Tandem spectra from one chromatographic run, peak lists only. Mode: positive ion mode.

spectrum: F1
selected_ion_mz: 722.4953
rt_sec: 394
#m/z, INTENSITY
439.1960, 8
495.2610, 43
496.2643, 13
551.3265, 52
552.3297, 18
553.3334, 4
607.3910, 47
608.3949, 21
609.3981, 4
663.4558, 27
664.4599, 14
665.4619, 3
685.4384, 100
686.4420, 22
719.4001, 3
//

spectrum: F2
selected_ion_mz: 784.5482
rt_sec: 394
#m/z, INTENSITY
122.0590, 100
123.0616, 11
124.0496, 42
495.2621, 12
496.2635, 4
551.3268, 18
552.3301, 6
607.3896, 18
608.3962, 8
663.4566, 12
664.4573, 5
//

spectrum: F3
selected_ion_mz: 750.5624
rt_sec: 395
#m/z, INTENSITY
86.0501, 5
88.0336, 3
88.0676, 100
89.0728, 4
90.0475, 11
439.2087, 4
495.2592, 29
496.2636, 9
551.3285, 32
552.3337, 8
553.3306, 3
607.3889, 28
608.3966, 10
663.4561, 18
664.4584, 10
685.4279, 4
//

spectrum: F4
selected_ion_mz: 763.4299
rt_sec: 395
#m/z, INTENSITY
100.0336, 5
100.0704, 5
102.0865, 100
103.0910, 10
439.2000, 7
495.2602, 23
496.2658, 10
551.3267, 35
552.3279, 14
607.3911, 23
608.3932, 10
663.4560, 15
664.4589, 9
763.4299, 27
//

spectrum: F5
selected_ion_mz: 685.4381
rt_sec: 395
#m/z, INTENSITY
685.4378, 100
//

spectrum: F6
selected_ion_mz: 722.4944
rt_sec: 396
#m/z, INTENSITY
439.1967, 8
495.2606, 47
496.2650, 15
551.3260, 53
552.3307, 19
553.3327, 3
607.3910, 47
608.3945, 18
609.3976, 4
663.4563, 23
664.4583, 12
685.4379, 100
686.4416, 22
//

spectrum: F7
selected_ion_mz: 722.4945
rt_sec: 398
#m/z, INTENSITY
439.1947, 7
495.2615, 37
496.2638, 13
551.3257, 40
552.3294, 17
553.3328, 3
607.3908, 40
608.3948, 17
609.3933, 4
663.4550, 25
664.4588, 11
685.4380, 100
686.4412, 19
//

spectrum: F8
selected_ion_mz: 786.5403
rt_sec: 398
#m/z, INTENSITY
122.0589, 100
123.0620, 9
124.0495, 39
439.1959, 3
495.2611, 13
496.2622, 4
551.3260, 16
552.3314, 7
607.3898, 20
608.3967, 9
663.4536, 11
664.4576, 5
//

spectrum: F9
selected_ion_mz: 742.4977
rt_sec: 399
#m/z, INTENSITY
80.0035, 60
81.0050, 7
83.0149, 20
439.2025, 10
495.2616, 70
496.2637, 26
497.2739, 6
551.3229, 100
552.3264, 20
553.3344, 7
607.3884, 67
608.3943, 32
609.3918, 8
663.4515, 48
664.4554, 25
665.4624, 6
685.4444, 9
686.4346, 8
//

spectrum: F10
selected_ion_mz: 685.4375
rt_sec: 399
#m/z, INTENSITY
685.4373, 100
//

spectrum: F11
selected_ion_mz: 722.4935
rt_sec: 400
#m/z, INTENSITY
439.1963, 9
495.2610, 53
496.2640, 16
551.3258, 60
552.3300, 20
553.3327, 4
607.3910, 53
608.3941, 20
609.3973, 4
663.4551, 32
664.4584, 14
665.4623, 4
685.4378, 100
686.4418, 22
//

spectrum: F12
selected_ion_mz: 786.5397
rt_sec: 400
#m/z, INTENSITY
122.0586, 100
123.0616, 10
124.0495, 56
125.0522, 4
439.1942, 3
495.2609, 18
496.2638, 6
551.3262, 24
552.3297, 8
607.3898, 23
608.3945, 9
663.4550, 14
664.4600, 7
//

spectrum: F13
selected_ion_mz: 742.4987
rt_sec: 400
#m/z, INTENSITY
80.0033, 70
81.0071, 6
83.0146, 21
439.1971, 17
440.1985, 10
495.2596, 99
496.2618, 25
497.2713, 7
551.3260, 100
552.3339, 31
553.3403, 5
607.3900, 77
608.3942, 27
663.4518, 44
664.4590, 25
665.4629, 7
685.4391, 19
686.4457, 9
//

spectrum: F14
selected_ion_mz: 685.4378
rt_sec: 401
#m/z, INTENSITY
685.4379, 100
//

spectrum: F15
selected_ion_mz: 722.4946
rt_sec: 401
#m/z, INTENSITY
439.1956, 8
495.2619, 46
496.2643, 15
551.3262, 56
552.3293, 20
553.3315, 3
607.3912, 46
608.3943, 19
609.3973, 4
663.4543, 28
664.4582, 11
685.4376, 100
686.4422, 23
//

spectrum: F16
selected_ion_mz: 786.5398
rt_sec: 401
#m/z, INTENSITY
122.0589, 100
123.0612, 11
124.0497, 40
439.1949, 3
495.2607, 13
496.2657, 4
551.3258, 16
552.3292, 6
607.3914, 17
608.3939, 6
663.4539, 10
664.4588, 6
//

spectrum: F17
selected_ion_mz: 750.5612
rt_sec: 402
#m/z, INTENSITY
86.0519, 10
88.0331, 4
88.0679, 100
89.0727, 5
90.0477, 4
123.0032, 7
209.0547, 7
253.0811, 3
439.1968, 8
440.1946, 4
495.2601, 19
496.2628, 7
551.3242, 19
552.3305, 7
607.3895, 21
608.3948, 7
663.4531, 10
664.4532, 6
//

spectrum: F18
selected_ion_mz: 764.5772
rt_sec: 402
#m/z, INTENSITY
100.0341, 4
102.0862, 100
103.0883, 5
439.1947, 6
495.2612, 20
496.2610, 9
551.3309, 19
552.3298, 10
607.3889, 23
608.3965, 8
609.4067, 5
663.4564, 18
664.4600, 8
685.4393, 4
//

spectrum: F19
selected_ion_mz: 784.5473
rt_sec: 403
#m/z, INTENSITY
122.0586, 100
123.0616, 9
124.0495, 28
495.2610, 8
551.3268, 12
552.3278, 4
607.3913, 11
608.3981, 4
663.4548, 8
//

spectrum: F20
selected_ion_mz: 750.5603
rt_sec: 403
#m/z, INTENSITY
88.0677, 100
89.0703, 4
90.0464, 4
197.0519, 4
255.1018, 4
283.0992, 7
307.1346, 4
329.1430, 4
389.2938, 4
439.1932, 7
495.2561, 11
496.2649, 6
551.3266, 18
552.3356, 8
607.3912, 25
608.3975, 13
663.4513, 9
664.4651, 6
//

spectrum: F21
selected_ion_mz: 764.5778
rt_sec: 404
#m/z, INTENSITY
100.0340, 7
100.0721, 6
102.0863, 100
103.0884, 7
197.0539, 4
251.1058, 4
255.0957, 4
385.1729, 4
439.1904, 6
495.2564, 14
496.2740, 5
551.3273, 21
552.3267, 9
607.3896, 26
608.3925, 8
663.4558, 19
664.4538, 6
685.4435, 5
//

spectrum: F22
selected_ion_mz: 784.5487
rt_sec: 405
#m/z, INTENSITY
122.0586, 100
123.0624, 10
124.0503, 34
495.2623, 7
496.2647, 4
551.3270, 15
607.3922, 12
608.3922, 3
663.4564, 8
//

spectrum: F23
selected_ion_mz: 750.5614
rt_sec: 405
#m/z, INTENSITY
86.0522, 8
88.0675, 100
89.0729, 6
90.0467, 7
137.0221, 6
151.1159, 6
281.1185, 5
283.0948, 5
295.1360, 5
311.1282, 5
321.1167, 5
365.1833, 9
423.1888, 6
425.2098, 6
495.2607, 21
551.3259, 12
607.3894, 11
750.5626, 6
//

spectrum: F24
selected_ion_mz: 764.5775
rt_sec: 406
#m/z, INTENSITY
100.0702, 11
102.0863, 100
103.0911, 10
123.0044, 4
137.0217, 6
209.0550, 6
237.0921, 8
255.1011, 4
271.0971, 5
329.1421, 6
481.2417, 4
495.2589, 13
496.2680, 7
551.3265, 21
552.3248, 6
607.3892, 18
608.4039, 13
663.4529, 10
//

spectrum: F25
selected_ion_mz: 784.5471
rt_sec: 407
#m/z, INTENSITY
118.0849, 3
122.0588, 100
123.0624, 11
124.0495, 27
495.2626, 10
551.3270, 12
552.3253, 3
607.3881, 13
663.4558, 5
//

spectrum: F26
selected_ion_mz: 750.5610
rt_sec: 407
#m/z, INTENSITY
86.0510, 6
88.0678, 100
89.0715, 9
123.0038, 11
137.0199, 11
138.9998, 7
179.0396, 7
181.0529, 8
319.1411, 6
323.1252, 6
367.1641, 8
395.1848, 6
495.2655, 7
496.2656, 6
551.3254, 16
552.3286, 8
607.4002, 11
664.4557, 10
//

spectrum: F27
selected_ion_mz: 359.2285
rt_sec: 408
#m/z, INTENSITY
95.0063, 4
121.0644, 4
123.0057, 4
151.0792, 4
269.1184, 4
301.1080, 4
313.1652, 3
357.1434, 6
357.2087, 3
357.2546, 10
359.2276, 100
//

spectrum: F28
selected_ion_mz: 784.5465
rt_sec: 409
#m/z, INTENSITY
118.0841, 4
122.0586, 100
123.0615, 11
124.0495, 22
209.0557, 4
495.2627, 8
551.3276, 11
552.3304, 4
607.3920, 8
663.4551, 7
//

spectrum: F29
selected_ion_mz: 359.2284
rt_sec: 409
#m/z, INTENSITY
86.9975, 7
87.9779, 5
111.0394, 5
115.0384, 5
123.0032, 4
139.0386, 8
209.0522, 4
211.0691, 5
223.0750, 4
357.1322, 7
357.2521, 16
359.2265, 100
//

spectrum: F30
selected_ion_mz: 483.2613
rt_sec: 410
#m/z, INTENSITY
123.0044, 19
142.9031, 23
165.0592, 6
179.0366, 5
179.0734, 6
181.0546, 7
193.0540, 5
197.0507, 10
209.0539, 7
221.0955, 7
237.0894, 8
255.0490, 6
291.1396, 6
295.1369, 6
351.1633, 5
403.3066, 5
481.2591, 24
483.2678, 100
//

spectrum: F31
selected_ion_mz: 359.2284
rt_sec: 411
#m/z, INTENSITY
123.0027, 4
137.0602, 6
148.0797, 4
357.2473, 5
359.2299, 100
//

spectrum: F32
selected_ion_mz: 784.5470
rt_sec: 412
#m/z, INTENSITY
118.0837, 5
122.0588, 100
123.0622, 13
124.0500, 28
495.2643, 7
551.3218, 10
552.3297, 4
607.3931, 12
608.3951, 4
663.4581, 8
//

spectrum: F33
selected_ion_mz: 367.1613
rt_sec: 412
#m/z, INTENSITY
109.0599, 40
123.0053, 77
124.0096, 39
137.0227, 81
137.0624, 51
177.0616, 48
179.0385, 50
183.0348, 51
191.0411, 49
209.0531, 45
211.0753, 42
237.0887, 100
238.0925, 42
279.1027, 46
307.1322, 51
365.1863, 77
365.2246, 53
367.1628, 49
//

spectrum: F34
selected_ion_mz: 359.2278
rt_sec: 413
#m/z, INTENSITY
101.0173, 4
109.0247, 5
123.0445, 4
125.0566, 4
135.0444, 5
209.0590, 5
313.1838, 5
357.2491, 9
359.2284, 100
//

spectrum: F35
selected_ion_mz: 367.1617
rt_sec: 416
#m/z, INTENSITY
123.0031, 55
137.0252, 43
179.0386, 36
179.0717, 23
181.0540, 30
195.0737, 31
209.0522, 65
223.0730, 22
237.0886, 100
238.0955, 34
239.0653, 32
279.1005, 22
307.1345, 26
309.1170, 28
309.1509, 38
365.1841, 81
365.2153, 45
367.1615, 57
//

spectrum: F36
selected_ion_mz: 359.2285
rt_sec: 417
#m/z, INTENSITY
87.0020, 4
357.2475, 11
359.2283, 100
//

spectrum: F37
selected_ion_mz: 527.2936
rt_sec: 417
#m/z, INTENSITY
123.0039, 10
142.9047, 16
177.0606, 3
181.0567, 7
193.0631, 4
195.0742, 4
207.0754, 3
209.0538, 6
221.0882, 3
223.0695, 3
235.1102, 5
237.0892, 10
267.1006, 8
281.1217, 4
337.1511, 4
447.3360, 5
525.2800, 14
527.2952, 100
//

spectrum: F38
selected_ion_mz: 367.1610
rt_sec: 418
#m/z, INTENSITY
123.0061, 83
139.0380, 19
163.0452, 23
179.0415, 28
181.0223, 20
181.0617, 22
183.0352, 23
191.0401, 35
197.0519, 34
209.0523, 45
219.0713, 29
223.0690, 43
235.0684, 33
237.0879, 43
251.1088, 22
295.1337, 29
329.1519, 24
367.1620, 100
//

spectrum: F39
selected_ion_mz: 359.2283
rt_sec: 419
#m/z, INTENSITY
109.0273, 5
123.0392, 6
155.0750, 5
357.2509, 7
359.2289, 100
//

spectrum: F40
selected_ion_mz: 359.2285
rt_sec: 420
#m/z, INTENSITY
107.0464, 4
113.0225, 3
209.0475, 3
221.0905, 4
235.0912, 3
357.1381, 6
357.1698, 3
357.2532, 7
359.2282, 100
//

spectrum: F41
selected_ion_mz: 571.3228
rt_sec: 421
#m/z, INTENSITY
97.0217, 3
123.0042, 2
137.0218, 4
164.0451, 3
179.0762, 3
181.0547, 5
209.0545, 3
221.0906, 3
223.0689, 3
251.1019, 4
253.0858, 3
277.1230, 2
279.1414, 3
311.1303, 4
323.1330, 3
451.3667, 3
569.3088, 5
571.3240, 100
//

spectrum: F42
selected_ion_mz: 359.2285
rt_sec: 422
#m/z, INTENSITY
151.0417, 7
179.0758, 5
195.1138, 5
357.1772, 5
357.2540, 13
359.2298, 100
//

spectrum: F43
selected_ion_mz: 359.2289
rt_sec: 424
#m/z, INTENSITY
95.0447, 3
119.0468, 3
123.0433, 6
209.0558, 5
357.1898, 3
357.2513, 8
359.2297, 100
//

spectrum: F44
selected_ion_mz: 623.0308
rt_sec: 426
#m/z, INTENSITY
329.9452, 7
331.9414, 6
349.9483, 7
351.9459, 6
352.9385, 7
353.9444, 7
393.9637, 20
411.9684, 6
413.9706, 8
415.9606, 13
455.9827, 10
475.9893, 14
477.9802, 33
540.0010, 90
541.0013, 7
558.0123, 29
621.4168, 12
623.0311, 100
//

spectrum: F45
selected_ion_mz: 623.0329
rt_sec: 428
#m/z, INTENSITY
123.0058, 6
289.9294, 7
331.9358, 7
351.9461, 8
393.9583, 14
395.9586, 7
413.9625, 12
415.9636, 11
455.9768, 15
475.9902, 12
477.9866, 40
478.9843, 6
540.0004, 99
541.0012, 12
558.0098, 32
560.0198, 6
621.4149, 7
623.0320, 100
//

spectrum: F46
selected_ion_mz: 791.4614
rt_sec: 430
#m/z, INTENSITY
123.0030, 3
130.1231, 6
132.1014, 5
133.0490, 2
149.0995, 2
171.0702, 2
181.0572, 2
197.0540, 2
211.0713, 2
223.0710, 3
311.1304, 2
329.1439, 2
383.1845, 2
495.2596, 4
663.4630, 2
703.4166, 3
704.4038, 2
791.4592, 100
//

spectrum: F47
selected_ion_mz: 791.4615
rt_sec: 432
#m/z, INTENSITY
130.1231, 3
132.1027, 10
181.0559, 4
191.0356, 2
197.0519, 4
211.0703, 4
237.0850, 3
253.1205, 3
335.1714, 3
341.1480, 3
397.1729, 3
411.2225, 2
435.1906, 3
496.2663, 3
607.4000, 4
663.4588, 4
788.6243, 2
791.4620, 100
//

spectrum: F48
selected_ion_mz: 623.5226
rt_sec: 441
#m/z, INTENSITY
123.0030, 3
289.9272, 1
291.9270, 1
311.9357, 2
331.9366, 2
351.9452, 3
365.1807, 2
393.9628, 4
413.9669, 2
415.9638, 2
455.9804, 4
475.9914, 4
477.9818, 8
540.0022, 22
541.0048, 2
558.0139, 6
621.4172, 4
623.5220, 100
//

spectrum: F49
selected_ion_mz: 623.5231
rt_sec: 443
#m/z, INTENSITY
123.0019, 6
287.9302, 6
295.1337, 8
323.1300, 7
331.9436, 8
351.9474, 9
373.9517, 5
393.9609, 11
413.9673, 13
415.9660, 20
455.9804, 12
475.9837, 9
477.9837, 26
540.0042, 65
541.0082, 5
558.0117, 25
621.4239, 10
623.5224, 100
//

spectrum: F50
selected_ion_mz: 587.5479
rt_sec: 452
#m/z, INTENSITY
121.0200, 1
123.0044, 3
137.0216, 1
181.0558, 2
207.0753, 1
221.1021, 1
235.0787, 1
237.0868, 1
249.0936, 1
251.0673, 1
251.1045, 2
255.0988, 1
309.1549, 1
311.1317, 2
329.1469, 2
385.1683, 1
544.8971, 1
587.5477, 100
//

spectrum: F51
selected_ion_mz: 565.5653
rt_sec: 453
#m/z, INTENSITY
123.0042, 4
193.0603, 4
251.1026, 3
281.2770, 12
282.2613, 100
283.2643, 23
284.2717, 3
295.1378, 3
299.2904, 18
300.2929, 6
309.1558, 3
309.3110, 15
310.2960, 95
311.2975, 19
327.3256, 18
328.3256, 4
565.5581, 5
//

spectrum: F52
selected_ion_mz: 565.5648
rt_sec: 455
#m/z, INTENSITY
123.0041, 5
193.0545, 6
195.0723, 5
209.0513, 4
279.1407, 5
281.2805, 17
282.2621, 100
283.2653, 18
299.2892, 26
300.2961, 7
309.3083, 14
310.2956, 87
311.3001, 24
321.1511, 4
327.3260, 9
337.1534, 5
563.3718, 6
565.5585, 5
//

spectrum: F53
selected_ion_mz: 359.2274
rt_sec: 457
#m/z, INTENSITY
104.0671, 3
123.0023, 4
159.0883, 4
181.0567, 6
207.0682, 5
217.0597, 3
217.0848, 3
357.1411, 4
357.2455, 12
359.2280, 100
//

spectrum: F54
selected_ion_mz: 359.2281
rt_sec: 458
#m/z, INTENSITY
91.0124, 3
95.0426, 3
121.0655, 3
123.0030, 4
123.0430, 5
211.0713, 3
357.1372, 4
357.2535, 5
359.2279, 100
//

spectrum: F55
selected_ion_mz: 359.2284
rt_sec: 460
#m/z, INTENSITY
102.0856, 4
123.0025, 7
209.0529, 11
303.1104, 4
357.2439, 10
359.2292, 100
//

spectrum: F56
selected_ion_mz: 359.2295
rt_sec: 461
#m/z, INTENSITY
109.0612, 5
123.0059, 12
209.0526, 7
357.1381, 7
357.2503, 22
359.2270, 100
//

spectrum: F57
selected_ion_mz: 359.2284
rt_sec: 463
#m/z, INTENSITY
91.0130, 4
109.0235, 3
113.0200, 3
181.0533, 5
183.0336, 3
185.0873, 3
209.0507, 3
237.0930, 3
357.2478, 7
359.2283, 100
//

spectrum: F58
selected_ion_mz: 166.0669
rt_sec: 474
#m/z, INTENSITY
80.9992, 8
83.0149, 14
124.0494, 100
125.0516, 5
148.0538, 15
//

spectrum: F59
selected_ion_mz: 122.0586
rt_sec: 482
#m/z, INTENSITY
76.9926, 8
79.0081, 6
95.0115, 5
105.0065, 9
106.0242, 24
107.0324, 15
120.0430, 13
122.0583, 100
//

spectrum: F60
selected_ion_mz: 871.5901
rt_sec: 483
#m/z, INTENSITY
123.0034, 5
181.0518, 5
197.0532, 3
209.0569, 8
211.0714, 3
327.1220, 2
341.1417, 4
387.1819, 3
413.1662, 3
439.1971, 2
471.1980, 2
471.2879, 3
481.2364, 3
676.4423, 20
677.4500, 7
812.7334, 2
869.4899, 4
871.5876, 100
//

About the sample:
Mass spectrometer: impact HD
Run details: run type: medium control; material: culture supernatant (exometabolome); extract: methanol; C18 solid phase extraction
Project: Pseudo-nitzschia multistriata
Tags: Pseudo-nitzschia, Natural Products, Endometabolome, Exometabolome
